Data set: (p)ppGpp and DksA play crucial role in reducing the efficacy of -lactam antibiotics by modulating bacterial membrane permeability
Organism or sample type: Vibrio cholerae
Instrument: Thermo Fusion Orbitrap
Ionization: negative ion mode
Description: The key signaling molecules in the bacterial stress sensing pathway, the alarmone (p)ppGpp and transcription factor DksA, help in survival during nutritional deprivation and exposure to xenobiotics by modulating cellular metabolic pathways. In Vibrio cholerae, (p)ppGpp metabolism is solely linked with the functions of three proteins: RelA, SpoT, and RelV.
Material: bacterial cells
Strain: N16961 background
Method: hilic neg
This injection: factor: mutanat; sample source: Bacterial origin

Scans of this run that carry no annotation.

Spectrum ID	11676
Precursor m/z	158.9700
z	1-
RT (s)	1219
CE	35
Product m/z,relative abundance %
59.0135,100.0
60.9928,6.5
61.0176,3.6
//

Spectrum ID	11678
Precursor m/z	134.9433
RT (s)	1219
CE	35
Product m/z,relative abundance %
59.0134,85.3
65.0396,33.4
98.8623,38.1
99.9252,100.0
107.0498,58.4
112.8766,40.2
//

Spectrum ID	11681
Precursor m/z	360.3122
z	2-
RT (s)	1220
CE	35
Product m/z,relative abundance %
59.0135,100.0
75.7423,5.5
108.9014,11.6
149.9853,5.8
149.9976,5.5
165.7628,5.6
236.8606,30.4
239.4126,5.6
303.0188,6.0
552.2852,5.5
//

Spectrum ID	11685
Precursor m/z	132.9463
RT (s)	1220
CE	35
Product m/z,relative abundance %
52.6195,18.2
56.8691,19.6
59.0135,100.0
59.8395,18.0
68.2665,17.7
77.8095,21.0
82.0912,22.0
97.7225,21.4
127.3844,18.1
//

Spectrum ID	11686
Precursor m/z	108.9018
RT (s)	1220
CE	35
Product m/z,relative abundance %
51.9159,81.9
59.9600,80.9
63.9894,76.7
70.8967,79.7
71.9636,90.5
72.1058,100.0
83.9985,76.8
94.0094,75.0
96.9448,82.6
102.9503,75.7
//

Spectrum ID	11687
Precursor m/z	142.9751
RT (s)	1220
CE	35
Product m/z,relative abundance %
59.0135,100.0
80.9163,7.9
//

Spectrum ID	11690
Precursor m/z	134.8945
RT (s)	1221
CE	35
Product m/z,relative abundance %
59.0133,35.0
93.9156,12.1
99.9253,20.6
134.8943,100.0
//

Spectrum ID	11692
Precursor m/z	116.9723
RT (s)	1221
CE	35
Product m/z,relative abundance %
59.0134,100.0
82.9385,27.1
97.0240,24.8
99.9253,81.1
//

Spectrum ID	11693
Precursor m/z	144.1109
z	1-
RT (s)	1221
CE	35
Product m/z,relative abundance %
59.0133,49.6
61.9879,74.2
126.9548,43.8
144.1105,100.0
//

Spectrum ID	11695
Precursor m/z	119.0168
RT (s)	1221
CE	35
Product m/z,relative abundance %
59.0135,100.0
//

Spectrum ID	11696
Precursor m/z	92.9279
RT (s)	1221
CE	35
Product m/z,relative abundance %
50.9436,63.6
59.0135,80.4
65.0141,100.0
68.9727,50.0
83.8729,58.3
//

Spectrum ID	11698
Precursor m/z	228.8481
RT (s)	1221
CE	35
Product m/z,relative abundance %
59.0134,100.0
92.9274,61.8
110.1339,48.6
118.9044,43.4
149.9996,62.3
150.0058,62.5
177.8733,44.1
180.1733,46.8
//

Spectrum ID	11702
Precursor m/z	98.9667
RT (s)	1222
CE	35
Product m/z,relative abundance %
52.7084,23.1
59.0134,38.9
59.7205,18.7
60.9928,100.0
68.7540,19.5
70.2718,20.2
77.7434,20.7
97.0020,21.2
//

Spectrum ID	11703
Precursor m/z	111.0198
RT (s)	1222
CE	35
Product m/z,relative abundance %
51.4852,72.4
64.4399,82.7
69.0287,90.0
70.6004,89.4
75.4424,82.7
78.6159,79.8
80.8315,80.6
81.0887,100.0
92.4147,79.2
//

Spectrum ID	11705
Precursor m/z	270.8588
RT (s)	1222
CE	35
Product m/z,relative abundance %
59.0134,100.0
80.9835,63.9
98.8583,62.4
149.0852,71.3
150.8356,81.2
151.8362,63.0
158.1015,68.8
190.1999,63.5
205.1970,65.2
237.9911,65.6
//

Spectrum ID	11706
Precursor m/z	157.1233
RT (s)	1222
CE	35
Product m/z,relative abundance %
59.0135,100.0
//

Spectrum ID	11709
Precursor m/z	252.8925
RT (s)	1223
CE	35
Product m/z,relative abundance %
59.0134,100.0
61.0509,27.1
63.9116,27.9
121.9712,30.5
150.9237,29.4
158.9040,30.3
230.2174,29.5
//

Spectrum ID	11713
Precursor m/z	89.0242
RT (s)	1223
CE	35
Product m/z,relative abundance %
51.7732,42.0
65.2718,53.2
81.0726,53.0
89.0239,100.0
//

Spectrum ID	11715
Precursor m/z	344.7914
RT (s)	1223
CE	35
Product m/z,relative abundance %
108.9015,100.0
137.8283,33.8
140.9056,32.1
149.9988,54.9
216.0852,37.0
282.1713,31.4
283.7653,34.0
//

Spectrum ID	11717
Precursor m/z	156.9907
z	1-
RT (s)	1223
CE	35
Product m/z,relative abundance %
59.0135,100.0
//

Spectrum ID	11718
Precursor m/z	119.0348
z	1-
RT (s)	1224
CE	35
Product m/z,relative abundance %
59.0135,100.0
//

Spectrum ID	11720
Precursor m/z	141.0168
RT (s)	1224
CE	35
Product m/z,relative abundance %
59.0135,100.0
//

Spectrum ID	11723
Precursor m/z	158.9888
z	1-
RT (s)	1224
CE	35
Product m/z,relative abundance %
59.0135,100.0
60.0168,3.2
60.9928,9.2
61.0176,4.2
//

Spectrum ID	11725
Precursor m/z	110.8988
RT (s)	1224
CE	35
Product m/z,relative abundance %
57.3639,86.1
66.2189,92.4
68.9511,100.0
97.6684,84.4
//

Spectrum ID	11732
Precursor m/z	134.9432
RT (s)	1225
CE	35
Product m/z,relative abundance %
59.0134,100.0
99.9252,58.9
101.0047,33.9
//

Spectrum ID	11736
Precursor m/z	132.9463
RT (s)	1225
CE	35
Product m/z,relative abundance %
59.0136,100.0
72.7950,22.5
77.2915,19.3
83.5310,23.3
88.4459,22.8
100.2588,21.8
124.3984,22.3
//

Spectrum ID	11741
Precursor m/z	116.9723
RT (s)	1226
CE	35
Product m/z,relative abundance %
59.0133,100.0
74.1154,36.8
85.2488,48.1
99.9254,54.6
//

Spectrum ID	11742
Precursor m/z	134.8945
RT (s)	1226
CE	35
Product m/z,relative abundance %
59.0134,51.3
99.9252,41.8
107.0498,33.3
134.8944,100.0
//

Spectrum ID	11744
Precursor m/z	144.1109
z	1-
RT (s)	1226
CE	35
Product m/z,relative abundance %
61.9879,100.0
123.1415,62.9
125.9722,65.8
127.8867,60.1
136.1563,81.9
144.1104,70.7
//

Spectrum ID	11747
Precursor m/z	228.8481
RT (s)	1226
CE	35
Product m/z,relative abundance %
59.0134,100.0
92.9275,36.3
102.8586,38.4
123.0449,38.6
143.9280,39.1
181.0868,39.0
224.2320,38.3
//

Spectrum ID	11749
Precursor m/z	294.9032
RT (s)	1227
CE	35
Product m/z,relative abundance %
50.9560,14.0
59.0135,100.0
70.8972,15.7
88.0857,12.7
149.9887,20.6
237.1351,14.2
//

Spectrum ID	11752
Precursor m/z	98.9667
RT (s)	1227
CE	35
Product m/z,relative abundance %
52.6240,17.5
52.9013,16.0
59.0134,41.4
60.9927,100.0
65.2227,17.9
66.6598,19.0
72.3722,17.0
75.1493,20.3
87.8184,18.0
92.7790,18.8
//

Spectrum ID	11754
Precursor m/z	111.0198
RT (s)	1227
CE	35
Product m/z,relative abundance %
51.1483,82.5
51.3710,81.9
55.6833,78.9
56.4571,74.1
58.8450,76.6
63.9722,72.7
78.2777,70.5
85.5621,75.0
111.0193,100.0
//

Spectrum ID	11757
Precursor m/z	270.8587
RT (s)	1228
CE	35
Product m/z,relative abundance %
50.9863,45.6
58.9034,56.3
59.0133,100.0
62.8953,50.6
195.1898,47.3
233.0992,52.1
//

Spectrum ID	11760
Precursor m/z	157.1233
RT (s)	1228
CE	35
Product m/z,relative abundance %
59.0135,100.0
//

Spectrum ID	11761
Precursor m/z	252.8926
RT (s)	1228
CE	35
Product m/z,relative abundance %
59.0135,100.0
75.8776,80.0
116.0487,79.0
191.1246,72.6
242.0645,88.6
//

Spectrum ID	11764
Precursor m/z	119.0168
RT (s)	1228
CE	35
Product m/z,relative abundance %
59.0135,100.0
//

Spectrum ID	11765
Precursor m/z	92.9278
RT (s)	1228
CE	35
Product m/z,relative abundance %
51.0490,35.7
51.8728,34.1
59.0134,100.0
63.1293,31.3
65.0141,58.5
70.4517,36.3
//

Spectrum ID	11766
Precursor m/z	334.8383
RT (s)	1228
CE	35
Product m/z,relative abundance %
50.3730,41.3
60.2973,42.8
62.6395,43.2
64.8253,42.6
90.4983,49.8
122.6955,45.9
150.0012,43.9
151.2967,46.9
173.5547,100.0
315.0246,45.0
//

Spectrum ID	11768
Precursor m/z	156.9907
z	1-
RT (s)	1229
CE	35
Product m/z,relative abundance %
59.0135,100.0
//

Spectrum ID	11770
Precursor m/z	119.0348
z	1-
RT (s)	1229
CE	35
Product m/z,relative abundance %
59.0135,100.0
//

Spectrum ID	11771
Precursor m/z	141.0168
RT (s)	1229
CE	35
Product m/z,relative abundance %
59.0135,100.0
//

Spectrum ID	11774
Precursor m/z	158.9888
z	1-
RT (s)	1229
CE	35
Product m/z,relative abundance %
59.0135,100.0
60.9927,10.1
61.0176,5.4
//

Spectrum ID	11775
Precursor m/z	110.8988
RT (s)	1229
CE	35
Product m/z,relative abundance %
52.0983,98.8
53.2053,82.0
54.9669,74.2
55.1248,83.3
66.8534,90.9
68.9619,82.5
69.6645,80.4
92.7932,100.0
100.3407,93.2
//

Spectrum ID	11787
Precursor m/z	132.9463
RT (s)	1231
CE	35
Product m/z,relative abundance %
53.7686,13.0
59.0135,100.0
63.8343,12.8
86.7334,15.8
95.1990,14.2
103.0286,13.7
113.9174,17.1
116.3397,17.7
123.6298,15.1
//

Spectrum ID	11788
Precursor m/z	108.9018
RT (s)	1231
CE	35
Product m/z,relative abundance %
55.9095,93.3
63.1672,100.0
74.6610,99.8
//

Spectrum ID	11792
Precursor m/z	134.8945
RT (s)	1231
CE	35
Product m/z,relative abundance %
59.0133,66.9
99.9253,37.0
107.0495,21.1
134.8943,100.0
//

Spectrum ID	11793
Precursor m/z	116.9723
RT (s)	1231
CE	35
Product m/z,relative abundance %
59.0133,100.0
63.0464,44.2
68.9201,38.8
99.9253,95.1
//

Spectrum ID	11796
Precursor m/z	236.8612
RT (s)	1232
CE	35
Product m/z,relative abundance %
51.2572,28.6
57.3316,28.8
59.0134,41.5
59.7608,27.8
65.7729,28.6
72.9693,76.6
75.7751,30.1
101.7767,29.2
173.5433,100.0
202.8073,29.1
//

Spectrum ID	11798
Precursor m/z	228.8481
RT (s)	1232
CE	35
Product m/z,relative abundance %
59.0135,100.0
62.0282,54.2
62.0628,64.3
62.0648,54.6
88.0125,55.3
158.0685,59.2
174.8007,76.5
//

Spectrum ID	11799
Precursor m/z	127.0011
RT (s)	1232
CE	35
Product m/z,relative abundance %
50.3924,23.8
51.2964,23.8
53.3673,25.7
58.8694,28.0
59.0134,100.0
59.4155,26.8
61.9328,27.1
93.1763,31.3
108.0926,26.0
//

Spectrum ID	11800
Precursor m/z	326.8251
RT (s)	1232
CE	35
Product m/z,relative abundance %
70.0223,45.2
118.8377,49.3
120.0975,45.3
134.0466,100.0
149.9971,73.3
270.2576,46.5
295.0266,43.8
//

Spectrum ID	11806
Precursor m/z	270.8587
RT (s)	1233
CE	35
Product m/z,relative abundance %
50.0131,53.3
55.9032,47.1
59.0135,100.0
81.8851,49.0
//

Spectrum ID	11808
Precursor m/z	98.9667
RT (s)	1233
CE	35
Product m/z,relative abundance %
59.0134,55.5
60.9926,100.0
//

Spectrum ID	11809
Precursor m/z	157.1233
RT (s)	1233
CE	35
Product m/z,relative abundance %
59.0135,100.0
//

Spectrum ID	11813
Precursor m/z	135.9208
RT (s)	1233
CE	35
Product m/z,relative abundance %
52.9119,23.7
53.6332,19.0
61.9881,100.0
70.8911,17.2
71.1115,18.2
74.5400,18.3
74.6026,20.8
78.2383,20.2
//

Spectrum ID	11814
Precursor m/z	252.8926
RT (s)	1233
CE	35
Product m/z,relative abundance %
59.0134,100.0
93.8897,38.9
198.1665,44.7
//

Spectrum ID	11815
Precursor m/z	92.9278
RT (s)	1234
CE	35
Product m/z,relative abundance %
59.0133,83.0
65.0141,100.0
77.0033,67.5
90.1096,63.4
91.1168,62.3
//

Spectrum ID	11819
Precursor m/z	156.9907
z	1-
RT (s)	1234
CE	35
Product m/z,relative abundance %
59.0135,100.0
//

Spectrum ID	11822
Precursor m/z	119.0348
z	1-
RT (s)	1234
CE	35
Product m/z,relative abundance %
59.0135,100.0
//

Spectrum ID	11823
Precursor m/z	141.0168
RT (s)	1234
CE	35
Product m/z,relative abundance %
59.0135,100.0
//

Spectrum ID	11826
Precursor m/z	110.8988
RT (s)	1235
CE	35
Product m/z,relative abundance %
50.9938,98.9
54.1248,100.0
68.9753,98.4
78.1791,94.3
85.2182,89.0
88.2648,80.2
//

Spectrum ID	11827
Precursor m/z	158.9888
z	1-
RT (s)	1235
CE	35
Product m/z,relative abundance %
59.0135,100.0
60.9928,8.4
61.0176,4.2
//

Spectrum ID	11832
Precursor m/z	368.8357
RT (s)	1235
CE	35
Product m/z,relative abundance %
59.0133,100.0
75.9047,70.0
138.1346,64.8
140.0187,70.7
242.1805,79.3
249.1746,76.2
//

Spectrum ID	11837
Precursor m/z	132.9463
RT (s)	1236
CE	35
Product m/z,relative abundance %
55.5848,14.8
59.0135,100.0
68.2749,15.4
72.4894,15.0
77.1229,16.9
90.3882,16.6
105.3210,20.4
//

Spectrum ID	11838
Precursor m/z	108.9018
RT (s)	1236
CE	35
Product m/z,relative abundance %
57.5659,100.0
59.3435,97.2
81.4840,99.8
82.7060,96.2
83.7245,96.2
107.2364,87.6
//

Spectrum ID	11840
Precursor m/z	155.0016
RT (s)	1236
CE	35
Product m/z,relative abundance %
59.0135,100.0
//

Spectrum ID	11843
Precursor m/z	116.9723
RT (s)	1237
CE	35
Product m/z,relative abundance %
50.7926,32.6
53.3213,28.9
59.0134,100.0
74.4609,29.1
79.6495,33.1
97.5193,29.2
99.9250,55.5
//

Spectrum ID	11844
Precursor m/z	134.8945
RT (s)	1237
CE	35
Product m/z,relative abundance %
59.0135,36.5
99.9253,49.7
104.8546,19.7
134.8941,100.0
//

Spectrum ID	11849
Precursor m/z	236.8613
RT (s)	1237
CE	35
Product m/z,relative abundance %
57.0366,40.2
59.0134,100.0
72.9692,71.8
137.0931,51.3
168.2072,49.3
//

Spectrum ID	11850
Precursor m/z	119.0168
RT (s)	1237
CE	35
Product m/z,relative abundance %
59.0135,100.0
//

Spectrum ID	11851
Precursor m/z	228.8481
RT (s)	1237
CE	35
Product m/z,relative abundance %
59.0134,100.0
61.0841,45.8
67.0568,48.5
103.0240,51.6
149.9913,46.5
149.9972,58.8
161.9805,44.2
202.1671,54.4
//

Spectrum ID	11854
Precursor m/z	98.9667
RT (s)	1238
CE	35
Product m/z,relative abundance %
50.5702,21.9
59.0134,45.5
60.9926,100.0
81.4603,21.4
90.5939,18.8
//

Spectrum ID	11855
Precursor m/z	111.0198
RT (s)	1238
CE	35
Product m/z,relative abundance %
50.5090,69.6
50.6882,61.5
56.8633,69.8
62.7233,74.6
82.5898,69.1
92.4062,72.1
92.6606,66.8
92.9342,69.7
94.1354,75.2
111.0194,100.0
//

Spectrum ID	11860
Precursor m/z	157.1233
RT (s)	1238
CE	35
Product m/z,relative abundance %
59.0135,100.0
//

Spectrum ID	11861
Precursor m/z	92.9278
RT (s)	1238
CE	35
Product m/z,relative abundance %
57.0882,37.3
59.0133,100.0
65.0140,73.6
65.9198,38.4
66.9963,38.2
76.9557,51.4
//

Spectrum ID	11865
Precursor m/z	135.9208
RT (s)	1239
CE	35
Product m/z,relative abundance %
51.8241,17.2
60.2704,17.6
61.9880,100.0
65.0413,19.4
67.7583,17.5
72.6339,18.1
78.3964,17.6
92.5042,19.6
120.5418,17.2
131.9046,17.9
//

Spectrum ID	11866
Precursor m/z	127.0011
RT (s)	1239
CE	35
Product m/z,relative abundance %
55.1794,21.5
59.0135,100.0
63.5552,19.4
70.5311,18.5
73.4376,19.1
82.6874,20.3
91.7200,18.5
108.9279,18.3
115.6193,18.1
//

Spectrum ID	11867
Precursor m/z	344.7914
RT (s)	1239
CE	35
Product m/z,relative abundance %
51.7945,39.9
64.7480,40.4
68.6647,46.8
108.9015,100.0
123.6934,37.3
146.4732,43.1
221.7846,45.5
271.4946,43.8
287.1044,38.2
//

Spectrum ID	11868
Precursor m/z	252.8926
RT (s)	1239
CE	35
Product m/z,relative abundance %
59.0133,100.0
61.8909,38.3
123.0433,30.6
//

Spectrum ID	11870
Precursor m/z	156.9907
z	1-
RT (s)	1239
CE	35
Product m/z,relative abundance %
59.0135,100.0
//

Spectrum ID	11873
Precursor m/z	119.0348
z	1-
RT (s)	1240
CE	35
Product m/z,relative abundance %
59.0135,100.0
//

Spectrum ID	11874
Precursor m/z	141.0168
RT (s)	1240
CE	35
Product m/z,relative abundance %
59.0135,100.0
//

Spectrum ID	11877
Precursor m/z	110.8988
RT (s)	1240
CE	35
Product m/z,relative abundance %
71.2163,91.4
100.0130,100.0
//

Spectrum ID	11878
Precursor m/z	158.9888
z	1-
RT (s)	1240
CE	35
Product m/z,relative abundance %
59.0135,100.0
60.9928,8.9
61.0176,4.0
//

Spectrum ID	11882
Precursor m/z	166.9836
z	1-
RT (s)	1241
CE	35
Product m/z,relative abundance %
56.0137,35.3
62.9992,33.7
66.8853,34.0
138.9518,100.0
148.9726,95.7
157.0897,31.6
166.9835,70.9
//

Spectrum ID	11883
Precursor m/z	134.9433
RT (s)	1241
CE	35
Product m/z,relative abundance %
59.0134,100.0
78.0980,52.2
90.0704,41.6
99.9253,70.6
107.0496,89.2
114.1370,47.1
//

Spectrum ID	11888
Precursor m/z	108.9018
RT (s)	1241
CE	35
Product m/z,relative abundance %
60.4186,84.6
81.2587,87.5
82.8947,100.0
83.5090,95.2
//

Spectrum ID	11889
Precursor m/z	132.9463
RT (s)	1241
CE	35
Product m/z,relative abundance %
59.0135,100.0
66.9396,17.6
69.0164,20.6
116.0034,18.4
//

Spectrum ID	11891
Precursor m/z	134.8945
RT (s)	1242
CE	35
Product m/z,relative abundance %
59.0133,25.4
61.9186,16.3
65.0822,18.3
91.8928,16.5
99.9252,35.7
101.9377,17.7
103.9877,18.0
104.9452,15.2
107.0498,32.4
134.8943,100.0
//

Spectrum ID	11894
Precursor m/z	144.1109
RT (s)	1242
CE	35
Product m/z,relative abundance %
50.4672,37.6
59.6393,39.3
61.9879,79.2
73.6930,42.7
79.8188,41.4
103.3899,38.8
110.2784,41.0
121.7794,41.2
124.7784,37.0
144.1107,100.0
//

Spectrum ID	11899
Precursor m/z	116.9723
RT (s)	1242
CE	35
Product m/z,relative abundance %
59.0135,100.0
82.0653,39.3
99.9254,61.8
103.0701,35.2
//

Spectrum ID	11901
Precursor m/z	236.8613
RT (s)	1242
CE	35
Product m/z,relative abundance %
56.0774,57.4
59.0133,90.1
69.9973,62.4
72.9694,100.0
99.9371,62.2
//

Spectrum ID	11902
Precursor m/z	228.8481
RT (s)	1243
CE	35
Product m/z,relative abundance %
59.0134,100.0
69.0099,42.5
92.9273,48.3
149.9871,57.0
149.9994,59.2
150.0054,57.6
157.0717,39.8
//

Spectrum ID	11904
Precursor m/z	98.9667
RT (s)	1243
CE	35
Product m/z,relative abundance %
59.0134,28.6
60.9928,100.0
65.0709,24.1
72.9208,20.0
88.0343,18.2
//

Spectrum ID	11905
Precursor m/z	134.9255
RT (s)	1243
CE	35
Product m/z,relative abundance %
59.0135,54.5
60.9926,46.0
78.9211,39.3
99.9253,100.0
107.0495,50.7
//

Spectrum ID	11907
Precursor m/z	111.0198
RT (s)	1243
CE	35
Product m/z,relative abundance %
58.7436,63.7
68.7310,65.1
68.8891,73.1
71.5299,67.3
82.4795,75.6
111.0197,100.0
//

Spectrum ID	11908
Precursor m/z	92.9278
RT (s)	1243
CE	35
Product m/z,relative abundance %
50.2891,47.1
50.8870,51.4
59.0409,44.0
62.8351,46.4
65.0141,100.0
87.2575,48.8
//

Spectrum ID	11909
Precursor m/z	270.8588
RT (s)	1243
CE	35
Product m/z,relative abundance %
59.0133,100.0
108.1474,53.4
124.0093,59.2
180.2056,56.1
//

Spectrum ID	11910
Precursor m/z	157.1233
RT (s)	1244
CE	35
Product m/z,relative abundance %
59.0135,100.0
//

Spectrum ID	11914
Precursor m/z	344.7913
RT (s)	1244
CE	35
Product m/z,relative abundance %
97.8837,32.9
108.9015,100.0
171.1300,41.2
211.9977,39.8
284.2674,57.5
316.2783,39.1
331.7820,38.3
//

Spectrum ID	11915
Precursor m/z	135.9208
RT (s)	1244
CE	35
Product m/z,relative abundance %
59.0135,13.9
61.9880,100.0
68.9785,11.7
105.0257,16.4
//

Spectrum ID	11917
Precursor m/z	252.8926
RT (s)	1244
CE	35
Product m/z,relative abundance %
59.0134,100.0
70.0917,45.4
75.8718,41.2
//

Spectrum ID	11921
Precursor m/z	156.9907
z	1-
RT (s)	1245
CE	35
Product m/z,relative abundance %
59.0135,100.0
//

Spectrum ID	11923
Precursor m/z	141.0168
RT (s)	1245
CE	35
Product m/z,relative abundance %
59.0135,100.0
//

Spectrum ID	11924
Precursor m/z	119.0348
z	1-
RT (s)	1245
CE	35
Product m/z,relative abundance %
59.0135,100.0
//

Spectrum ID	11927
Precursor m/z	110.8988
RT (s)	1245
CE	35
Product m/z,relative abundance %
56.9987,87.8
66.9764,80.2
74.0249,93.8
83.8797,87.2
87.9561,100.0
//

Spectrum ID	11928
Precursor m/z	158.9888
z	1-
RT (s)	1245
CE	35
Product m/z,relative abundance %
59.0135,100.0
60.9928,7.7
61.0175,4.0
//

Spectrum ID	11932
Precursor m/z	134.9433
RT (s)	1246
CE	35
Product m/z,relative abundance %
50.9968,43.3
59.0134,94.0
80.1118,46.6
99.9252,100.0
107.0497,54.2
//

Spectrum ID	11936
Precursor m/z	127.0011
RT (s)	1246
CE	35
Product m/z,relative abundance %
59.0135,100.0
64.9924,18.4
98.8828,18.8
110.0010,16.6
//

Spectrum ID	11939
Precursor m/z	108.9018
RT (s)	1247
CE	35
Product m/z,relative abundance %
56.3967,94.0
59.7627,100.0
63.9409,88.2
70.2213,88.6
79.0227,83.0
89.3109,93.9
//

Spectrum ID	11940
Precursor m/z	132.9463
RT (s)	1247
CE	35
Product m/z,relative abundance %
59.0135,100.0
90.9929,18.2
112.1260,16.7
118.1145,16.0
//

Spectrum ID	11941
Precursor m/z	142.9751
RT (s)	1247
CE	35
Product m/z,relative abundance %
59.0135,100.0
60.0166,3.4
80.9163,3.8
83.9446,3.0
105.0889,3.1
//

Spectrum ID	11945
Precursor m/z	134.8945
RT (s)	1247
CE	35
Product m/z,relative abundance %
59.0134,31.1
60.9926,18.9
99.9256,22.3
107.0497,18.7
134.8943,100.0
//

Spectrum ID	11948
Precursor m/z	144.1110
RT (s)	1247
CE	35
Product m/z,relative abundance %
60.0169,67.9
61.9879,100.0
93.9600,47.8
99.9254,46.2
144.1102,52.1
//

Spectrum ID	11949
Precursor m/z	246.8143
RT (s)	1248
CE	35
Product m/z,relative abundance %
54.9973,23.3
80.0606,24.8
80.9161,24.5
88.9392,24.3
89.1132,24.7
108.9013,100.0
110.8987,59.0
110.9923,21.5
175.0761,59.9
176.0840,53.1
//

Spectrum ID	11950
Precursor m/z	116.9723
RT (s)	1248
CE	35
Product m/z,relative abundance %
59.0133,100.0
60.0740,33.3
83.9516,33.0
99.9252,51.1
105.0833,31.4
//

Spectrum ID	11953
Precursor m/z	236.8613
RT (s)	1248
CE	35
Product m/z,relative abundance %
59.0135,90.6
72.9694,100.0
104.1255,53.1
149.9883,50.4
150.0012,49.5
150.0132,57.7
//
